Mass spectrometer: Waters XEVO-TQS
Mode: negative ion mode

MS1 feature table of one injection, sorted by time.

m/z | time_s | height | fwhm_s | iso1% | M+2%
127.909 | 502 | 1.5e6 | 42 | - | -
305.820 | 502 | 1.2e6 | 45 | - | -
295.065 | 502 | 1.1e6 | 13 | - | -
155.118 | 502 | 1.1e6 | 16 | - | -
196.732 | 504 | 2.1e6 | 58 | - | -
78.930 | 504 | 1.9e6 | 50 | - | -
478.275 | 504 | 1.6e6 | 18 | - | -
78.610 | 504 | 1.4e6 | 61 | - | -
127.973 | 504 | 1.2e6 | 37 | - | -
478.083 | 504 | 1.1e6 | 47 | - | -
146.859 | 504 | 1.0e6 | 24 | - | -
478.851 | 504 | 9.2e5 | 21 | - | -
134.631 | 507 | 2.0e6 | 40 | - | -
78.674 | 507 | 1.9e6 | 74 | - | -
207.616 | 507 | 1.6e6 | 50 | - | -
325.857 | 507 | 1.3e6 | 42 | - | -
305.500 | 507 | 1.2e6 | 24 | - | -
150.957 | 507 | 1.1e6 | 26 | - | -
449.661 | 507 | 1.0e6 | 16 | - | -
314.334 | 507 | 9.5e5 | 18 | - | -
136.808 | 510 | 1.6e6 | 21 | - | -
175.157 | 510 | 1.5e6 | 32 | - | -
303.323 | 510 | 1.2e6 | 18 | - | -
313.054 | 510 | 1.2e6 | 18 | - | -
78.994 | 512 | 2.0e6 | 45 | - | -
76.945 | 512 | 1.4e6 | 21 | - | -
140.457 | 512 | 1.2e6 | 21 | - | -
303.131 | 512 | 1.2e6 | 37 | - | -
314.142 | 512 | 1.0e6 | 21 | - | -
303.772 | 515 | 2.0e6 | 34 | - | -
197.052 | 515 | 2.0e6 | 61 | - | -
137.192 | 515 | 1.7e6 | 50 | - | -
303.195 | 515 | 1.3e6 | 45 | - | -
135.079 | 515 | 9.9e5 | 34 | - | -
175.221 | 515 | 8.4e5 | 21 | - | -
303.900 | 518 | 2.1e6 | 34 | - | -
478.147 | 518 | 1.7e6 | 18 | - | -
115.936 | 518 | 1.1e6 | 18 | - | -
255.630 | 518 | 1.1e6 | 18 | - | -
96.537 | 520 | 2.0e6 | 21 | - | -
216.322 | 520 | 1.9e6 | 34 | - | -
301.723 | 520 | 1.6e6 | 37 | - | -
312.926 | 520 | 1.4e6 | 18 | - | -
120.866 | 520 | 1.3e6 | 16 | - | -
314.782 | 520 | 1.1e6 | 29 | - | -
96.473 | 520 | 9.5e5 | 24 | - | -
97.113 | 523 | 1.8e6 | 16 | - | -
194.363 | 523 | 1.7e6 | 37 | - | -
310.493 | 523 | 1.6e6 | 37 | - | -
325.601 | 523 | 1.4e6 | 37 | - | -
132.966 | 525 | 1.7e6 | 24 | - | -
252.941 | 525 | 1.7e6 | 11 | - | -
312.478 | 525 | 1.5e6 | 18 | - | -
312.414 | 525 | 1.4e6 | 45 | - | -
174.965 | 525 | 1.3e6 | 47 | - | -
174.709 | 525 | 1.3e6 | 40 | - | -
136.616 | 525 | 1.1e6 | 42 | - | -
315.039 | 525 | 1.1e6 | 32 | - | -
233.031 | 528 | 1.9e6 | 16 | - | -
305.692 | 528 | 1.8e6 | 24 | - | -
154.542 | 528 | 1.6e6 | 76 | - | -
297.306 | 528 | 1.6e6 | 32 | - | -
78.546 | 528 | 1.6e6 | 71 | - | -
312.158 | 528 | 1.4e6 | 45 | - | -
208.832 | 528 | 1.4e6 | 24 | - | -
197.180 | 528 | 1.2e6 | 21 | - | -
232.775 | 531 | 2.0e6 | 37 | - | -
174.901 | 531 | 1.8e6 | 40 | - | -
305.756 | 531 | 1.7e6 | 24 | - | -
97.177 | 531 | 1.7e6 | 34 | - | -
155.118 | 531 | 1.6e6 | 21 | - | -
128.101 | 531 | 1.5e6 | 58 | - | -
140.585 | 533 | 1.9e6 | 26 | - | -
204.287 | 533 | 1.7e6 | 32 | - | -
292.889 | 533 | 1.6e6 | 50 | - | -
97.049 | 533 | 1.6e6 | 26 | - | -
137.000 | 533 | 1.5e6 | 21 | - | -
134.887 | 533 | 1.4e6 | 26 | - | -
207.488 | 533 | 8.3e5 | 18 | - | -
232.711 | 536 | 1.6e6 | 45 | - | -
125.412 | 536 | 1.4e6 | 45 | - | -
136.808 | 536 | 1.4e6 | 40 | - | -
283.734 | 536 | 1.3e6 | 26 | - | -
164.465 | 536 | 1.1e6 | 21 | - | -
154.414 | 539 | 1.5e6 | 37 | - | -
128.037 | 539 | 1.4e6 | 40 | - | -
232.583 | 539 | 1.3e6 | 34 | - | -
172.468 | 541 | 2.1e6 | 58 | - | -
292.633 | 541 | 2.0e6 | 34 | - | -
207.680 | 541 | 1.9e6 | 37 | - | -
121.186 | 541 | 1.5e6 | 26 | - | -
77.137 | 541 | 1.3e6 | 16 | - | -
294.297 | 541 | 1.3e6 | 24 | - | -
264.977 | 541 | 8.2e5 | 16 | - | -
155.054 | 544 | 2.1e6 | 71 | - | -
294.361 | 544 | 2.1e6 | 47 | - | -
196.668 | 544 | 1.8e6 | 74 | - | -
232.647 | 544 | 1.7e6 | 24 | - | -
196.540 | 544 | 1.6e6 | 34 | - | -
301.595 | 544 | 1.2e6 | 24 | - | -
207.552 | 544 | 9.0e5 | 21 | - | -
232.839 | 547 | 1.7e6 | 13 | - | -
174.837 | 547 | 1.2e6 | 45 | - | -
209.088 | 547 | 8.6e5 | 26 | - | -
303.708 | 549 | 1.7e6 | 24 | - | -
305.756 | 549 | 1.1e6 | 16 | - | -
294.745 | 552 | 2.1e6 | 40 | - | -
292.505 | 552 | 1.9e6 | 37 | - | -
294.489 | 552 | 1.6e6 | 18 | - | -
312.094 | 552 | 1.6e6 | 11 | - | -
325.665 | 552 | 1.3e6 | 29 | - | -
207.616 | 554 | 1.6e6 | 34 | - | -
232.903 | 554 | 1.6e6 | 26 | - | -
265.105 | 554 | 1.2e6 | 24 | - | -
118.561 | 557 | 2.2e6 | 26 | - | -
154.606 | 557 | 1.8e6 | 32 | - | -
292.761 | 557 | 1.6e6 | 47 | - | -
140.521 | 557 | 1.5e6 | 45 | - | -
294.809 | 560 | 2.0e6 | 87 | - | -
292.312 | 560 | 1.2e6 | 24 | - | -
116.320 | 562 | 1.6e6 | 47 | - | -
340.901 | 565 | 1.3e6 | 16 | - | -
146.667 | 568 | 1.7e6 | 37 | - | -
312.798 | 568 | 1.2e6 | 16 | - | -
297.562 | 568 | 1.1e6 | 21 | - | -
281.045 | 568 | 1.0e6 | 34 | - | -
216.771 | 570 | 2.0e6 | 21 | - | -
208.000 | 570 | 9.3e5 | 40 | - | -
292.697 | 573 | 1.8e6 | 53 | - | -
296.474 | 573 | 1.4e6 | 29 | - | -
326.818 | 576 | 1.8e6 | 24 | - | -
179.511 | 578 | 1.7e6 | 21 | - | -
207.872 | 578 | 1.3e6 | 45 | - | -
76.945 | 581 | 1.9e6 | 34 | - | -
212.609 | 583 | 1.8e6 | 34 | - | -
451.966 | 583 | 1.7e6 | 18 | - | -
327.202 | 583 | 1.6e6 | 21 | - | -
124.195 | 583 | 1.6e6 | 11 | - | -
214.402 | 583 | 1.4e6 | 18 | - | -
213.121 | 583 | 1.3e6 | 16 | - | -
77.137 | 586 | 1.9e6 | 53 | - | -
479.619 | 586 | 1.5e6 | 16 | - | -
118.625 | 589 | 2.0e6 | 58 | - | -
215.106 | 589 | 1.9e6 | 21 | - | -
341.157 | 589 | 1.8e6 | 16 | - | -
76.625 | 589 | 1.6e6 | 69 | - | -
146.923 | 589 | 1.6e6 | 42 | - | -
281.365 | 589 | 1.5e6 | 32 | - | -
118.561 | 591 | 2.1e6 | 32 | - | -
281.430 | 594 | 1.7e6 | 21 | - | -
312.926 | 597 | 1.7e6 | 42 | - | -
212.481 | 597 | 1.6e6 | 26 | - | -
213.057 | 599 | 2.0e6 | 21 | - | -
281.109 | 599 | 1.8e6 | 42 | - | -
227.142 | 599 | 1.7e6 | 26 | - | -
326.690 | 602 | 2.0e6 | 26 | - | -
341.029 | 605 | 1.9e6 | 29 | - | -
326.882 | 610 | 2.0e6 | 18 | - | -
172.660 | 610 | 1.8e6 | 32 | - | -
313.374 | 610 | 1.6e6 | 21 | - | -
241.162 | 612 | 2.1e6 | 63 | - | -
118.625 | 612 | 1.9e6 | 34 | - | -
123.363 | 612 | 1.5e6 | 24 | - | -
179.767 | 615 | 2.1e6 | 34 | - | -
125.476 | 615 | 1.8e6 | 18 | - | -
140.521 | 615 | 1.6e6 | 40 | - | -
298.138 | 620 | 2.1e6 | 63 | - | -
298.074 | 620 | 2.0e6 | 66 | - | -
227.334 | 620 | 1.6e6 | 18 | - | -
253.069 | 620 | 1.3e6 | 16 | - | -
226.886 | 623 | 2.1e6 | 24 | - | -
268.626 | 623 | 1.8e6 | 29 | - | -
253.133 | 623 | 1.7e6 | 21 | - | -
95.320 | 623 | 1.7e6 | 11 | - | -
452.478 | 623 | 1.5e6 | 26 | - | -
141.289 | 626 | 2.1e6 | 11 | - | -
227.270 | 626 | 2.0e6 | 74 | - | -
312.926 | 626 | 1.8e6 | 29 | - | -
479.747 | 626 | 1.5e6 | 29 | - | -
180.151 | 628 | 2.1e6 | 29 | - | -
312.862 | 628 | 1.8e6 | 42 | - | -
146.795 | 628 | 1.7e6 | 34 | - | -
266.641 | 628 | 1.7e6 | 47 | - | -
227.398 | 631 | 2.1e6 | 26 | - | -
312.990 | 631 | 2.0e6 | 29 | - | -
76.689 | 631 | 1.9e6 | 76 | - | -
632.284 | 631 | 1.9e6 | 58 | - | -
632.348 | 631 | 1.6e6 | 24 | - | -
297.690 | 631 | 1.6e6 | 18 | - | -
285.079 | 631 | 1.6e6 | 18 | - | -
216.899 | 631 | 1.3e6 | 21 | - | -
632.540 | 634 | 1.7e6 | 42 | - | -
480.195 | 634 | 1.4e6 | 18 | - | -
421.111 | 636 | 2.1e6 | 26 | - | -
299.162 | 636 | 1.8e6 | 16 | - | -
312.734 | 636 | 1.8e6 | 50 | - | -
253.197 | 636 | 1.7e6 | 18 | - | -
632.092 | 636 | 1.6e6 | 24 | - | -
226.758 | 636 | 1.6e6 | 42 | - | -
293.017 | 636 | 1.5e6 | 18 | - | -
480.003 | 636 | 1.4e6 | 24 | - | -
267.218 | 639 | 2.1e6 | 29 | - | -
266.961 | 639 | 2.0e6 | 34 | - | -
240.842 | 639 | 1.5e6 | 21 | - | -
452.158 | 641 | 2.1e6 | 69 | - | -
327.266 | 641 | 1.9e6 | 71 | - | -
172.660 | 641 | 1.8e6 | 21 | - | -
452.286 | 641 | 1.3e6 | 18 | - | -
124.195 | 644 | 1.8e6 | 24 | - | -
632.668 | 644 | 1.5e6 | 26 | - | -
227.206 | 647 | 2.1e6 | 29 | - | -
313.310 | 647 | 2.1e6 | 71 | - | -
421.304 | 647 | 1.9e6 | 21 | - | -
241.098 | 649 | 1.9e6 | 11 | - | -
125.476 | 649 | 1.9e6 | 34 | - | -
252.749 | 649 | 1.5e6 | 32 | - | -
576.660 | 649 | 1.4e6 | 24 | - | -
158.768 | 652 | 2.1e6 | 13 | - | -
268.946 | 652 | 2.0e6 | 32 | - | -
281.430 | 652 | 2.0e6 | 55 | - | -
632.028 | 652 | 1.9e6 | 24 | - | -
179.703 | 652 | 1.8e6 | 26 | - | -
285.143 | 652 | 1.6e6 | 18 | - | -
480.323 | 655 | 1.9e6 | 26 | - | -
421.047 | 655 | 1.9e6 | 42 | - | -
340.901 | 655 | 1.7e6 | 69 | - | -
253.005 | 657 | 2.1e6 | 45 | - | -
632.604 | 657 | 1.9e6 | 37 | - | -
240.970 | 660 | 2.1e6 | 21 | - | -
179.639 | 660 | 2.0e6 | 32 | - | -
296.474 | 660 | 2.0e6 | 63 | - | -
298.970 | 663 | 1.9e6 | 26 | - | -
340.965 | 663 | 1.9e6 | 26 | - | -
269.394 | 663 | 1.8e6 | 82 | - | -
298.266 | 665 | 2.1e6 | 16 | - | -
297.626 | 665 | 1.9e6 | 50 | - | -
209.792 | 665 | 1.6e6 | 26 | - | -
479.747 | 665 | 1.5e6 | 13 | - | -
285.271 | 668 | 1.6e6 | 24 | - | -
632.220 | 670 | 2.1e6 | 71 | - | -
76.625 | 670 | 1.9e6 | 13 | - | -
226.886 | 670 | 1.8e6 | 24 | - | -
452.478 | 670 | 1.6e6 | 34 | - | -
420.855 | 670 | 1.6e6 | 16 | - | -
452.158 | 673 | 2.0e6 | 29 | - | -
146.987 | 673 | 2.0e6 | 53 | - | -
172.724 | 673 | 1.6e6 | 53 | - | -
209.664 | 676 | 2.1e6 | 58 | - | -
209.856 | 676 | 1.5e6 | 24 | - | -
297.690 | 678 | 2.1e6 | 29 | - | -
576.532 | 678 | 2.0e6 | 34 | - | -
480.579 | 678 | 1.7e6 | 21 | - | -
420.791 | 681 | 2.1e6 | 24 | - | -
267.089 | 681 | 2.1e6 | 29 | - | -
421.111 | 681 | 2.0e6 | 13 | - | -
240.842 | 681 | 1.4e6 | 13 | - | -
421.240 | 684 | 2.0e6 | 34 | - | -
280.725 | 684 | 1.8e6 | 40 | - | -
147.179 | 684 | 1.7e6 | 37 | - | -
281.365 | 686 | 2.1e6 | 53 | - | -
422.072 | 686 | 2.1e6 | 32 | - | -
264.657 | 689 | 2.0e6 | 29 | - | -
479.811 | 689 | 1.6e6 | 18 | - | -
284.758 | 691 | 1.9e6 | 29 | - | -
480.067 | 691 | 1.9e6 | 11 | - | -
327.458 | 694 | 2.1e6 | 58 | - | -
240.906 | 694 | 2.0e6 | 71 | - | -
267.154 | 694 | 2.0e6 | 13 | - | -
179.703 | 699 | 2.1e6 | 50 | - | -
253.133 | 699 | 2.1e6 | 45 | - | -
632.284 | 699 | 2.0e6 | 21 | - | -
420.919 | 702 | 2.0e6 | 53 | - | -
341.221 | 702 | 1.9e6 | 29 | - | -
209.600 | 702 | 1.6e6 | 55 | - | -
252.877 | 705 | 2.0e6 | 11 | - | -
257.295 | 707 | 2.1e6 | 18 | - | -
119.009 | 710 | 1.9e6 | 42 | - | -
210.176 | 710 | 1.9e6 | 24 | - | -
327.394 | 713 | 2.0e6 | 50 | - | -
253.069 | 713 | 1.6e6 | 18 | - | -
340.645 | 715 | 1.8e6 | 26 | - | -
422.264 | 715 | 1.7e6 | 13 | - | -
256.975 | 718 | 2.0e6 | 29 | - | -
340.901 | 720 | 2.0e6 | 40 | - | -
313.374 | 720 | 1.6e6 | 18 | - | -
172.916 | 723 | 1.7e6 | 37 | - | -
156.911 | 728 | 2.1e6 | 21 | - | -
340.773 | 728 | 2.0e6 | 24 | - | -
422.392 | 728 | 2.0e6 | 18 | - | -
632.348 | 728 | 1.6e6 | 21 | - | -
297.946 | 734 | 2.1e6 | 66 | - | -
253.133 | 734 | 2.1e6 | 16 | - | -
265.041 | 734 | 1.6e6 | 16 | - | -
253.069 | 736 | 2.1e6 | 18 | - | -
126.180 | 736 | 1.9e6 | 21 | - | -
632.796 | 742 | 2.0e6 | 18 | - | -
452.158 | 742 | 1.9e6 | 32 | - | -
421.047 | 742 | 1.8e6 | 50 | - | -
241.034 | 742 | 1.6e6 | 13 | - | -
268.690 | 744 | 2.1e6 | 21 | - | -
632.412 | 744 | 2.0e6 | 16 | - | -
172.788 | 744 | 1.9e6 | 34 | - | -
421.111 | 744 | 1.8e6 | 18 | - | -
240.842 | 744 | 1.7e6 | 16 | - | -
241.290 | 744 | 1.6e6 | 21 | - | -
158.832 | 747 | 2.0e6 | 37 | - | -
147.244 | 747 | 1.9e6 | 32 | - | -
420.663 | 749 | 1.5e6 | 32 | - | -
269.138 | 752 | 2.1e6 | 29 | - | -
313.374 | 752 | 2.0e6 | 21 | - | -
147.179 | 752 | 1.9e6 | 61 | - | -
240.970 | 752 | 1.9e6 | 26 | - | -
479.683 | 755 | 1.7e6 | 42 | - | -
141.353 | 755 | 1.4e6 | 18 | - | -
227.334 | 757 | 2.0e6 | 42 | - | -
479.619 | 757 | 1.8e6 | 26 | - | -
266.705 | 760 | 2.1e6 | 32 | - | -
253.326 | 760 | 2.1e6 | 16 | - | -
425.849 | 760 | 1.8e6 | 21 | - | -
179.831 | 763 | 2.1e6 | 18 | - | -
214.914 | 763 | 1.7e6 | 18 | - | -
95.128 | 765 | 2.0e6 | 34 | - | -
269.266 | 765 | 1.8e6 | 16 | - | -
253.069 | 765 | 1.8e6 | 26 | - | -
297.882 | 765 | 1.7e6 | 21 | - | -
340.773 | 768 | 1.8e6 | 26 | - | -
226.950 | 771 | 1.9e6 | 13 | - | -
340.901 | 771 | 1.8e6 | 13 | - | -
337.188 | 771 | 1.7e6 | 26 | - | -
340.645 | 773 | 2.1e6 | 29 | - | -
341.349 | 773 | 1.9e6 | 40 | - | -
241.290 | 773 | 1.8e6 | 29 | - | -
227.270 | 773 | 1.6e6 | 16 | - | -
179.703 | 778 | 1.8e6 | 11 | - | -
326.882 | 781 | 1.9e6 | 24 | - | -
158.832 | 781 | 1.8e6 | 16 | - | -
312.926 | 784 | 2.0e6 | 45 | - | -
214.850 | 786 | 2.1e6 | 40 | - | -
172.916 | 789 | 2.1e6 | 37 | - | -
340.453 | 789 | 2.0e6 | 32 | - | -
266.641 | 789 | 1.7e6 | 24 | - | -
365.099 | 792 | 2.0e6 | 29 | - | -
223.877 | 792 | 1.9e6 | 16 | - | -
281.237 | 794 | 1.9e6 | 34 | - | -
312.606 | 800 | 1.7e6 | 55 | - | -
326.690 | 802 | 2.1e6 | 26 | - | -
421.111 | 802 | 1.8e6 | 21 | - | -
280.917 | 805 | 1.8e6 | 18 | - | -
632.156 | 805 | 1.5e6 | 13 | - | -
213.057 | 807 | 2.1e6 | 18 | - | -
326.754 | 807 | 2.1e6 | 18 | - | -
134.951 | 807 | 1.8e6 | 21 | - | -
156.911 | 813 | 1.7e6 | 26 | - | -
157.103 | 815 | 1.6e6 | 11 | - | -
169.523 | 818 | 1.8e6 | 18 | - | -
217.795 | 821 | 2.1e6 | 13 | - | -
298.522 | 821 | 2.0e6 | 18 | - | -
217.859 | 821 | 1.9e6 | 18 | - | -
479.619 | 821 | 1.9e6 | 34 | - | -
253.069 | 821 | 1.7e6 | 24 | - | -
200.509 | 823 | 1.8e6 | 24 | - | -
175.029 | 826 | 2.0e6 | 29 | - | -
312.862 | 826 | 1.9e6 | 24 | - | -
226.822 | 826 | 1.8e6 | 29 | - | -
125.348 | 826 | 1.5e6 | 18 | - | -
217.987 | 828 | 2.2e6 | 40 | - | -
313.246 | 831 | 1.7e6 | 66 | - | -
298.074 | 834 | 1.7e6 | 21 | - | -
284.758 | 836 | 2.0e6 | 32 | - | -
158.703 | 836 | 1.8e6 | 21 | - | -
156.975 | 836 | 1.5e6 | 13 | - | -
174.581 | 839 | 2.0e6 | 16 | - | -
134.695 | 839 | 1.9e6 | 55 | - | -
205.375 | 839 | 1.9e6 | 37 | - | -
326.626 | 842 | 2.0e6 | 24 | - | -
281.430 | 842 | 1.9e6 | 21 | - | -
135.015 | 847 | 1.9e6 | 16 | - | -
221.252 | 850 | 2.1e6 | 16 | - | -
267.089 | 850 | 1.8e6 | 40 | - | -
340.517 | 852 | 2.0e6 | 16 | - | -
225.349 | 852 | 2.0e6 | 24 | - | -
225.861 | 852 | 1.8e6 | 24 | - | -
156.591 | 852 | 1.8e6 | 24 | - | -
365.163 | 852 | 1.7e6 | 18 | - | -
174.965 | 857 | 1.8e6 | 16 | - | -
280.853 | 860 | 1.7e6 | 45 | - | -
127.781 | 863 | 2.1e6 | 32 | - | -
479.619 | 865 | 2.2e6 | 18 | - | -
420.983 | 865 | 2.0e6 | 16 | - | -
123.299 | 876 | 1.6e6 | 11 | - | -
252.813 | 886 | 2.0e6 | 21 | - | -
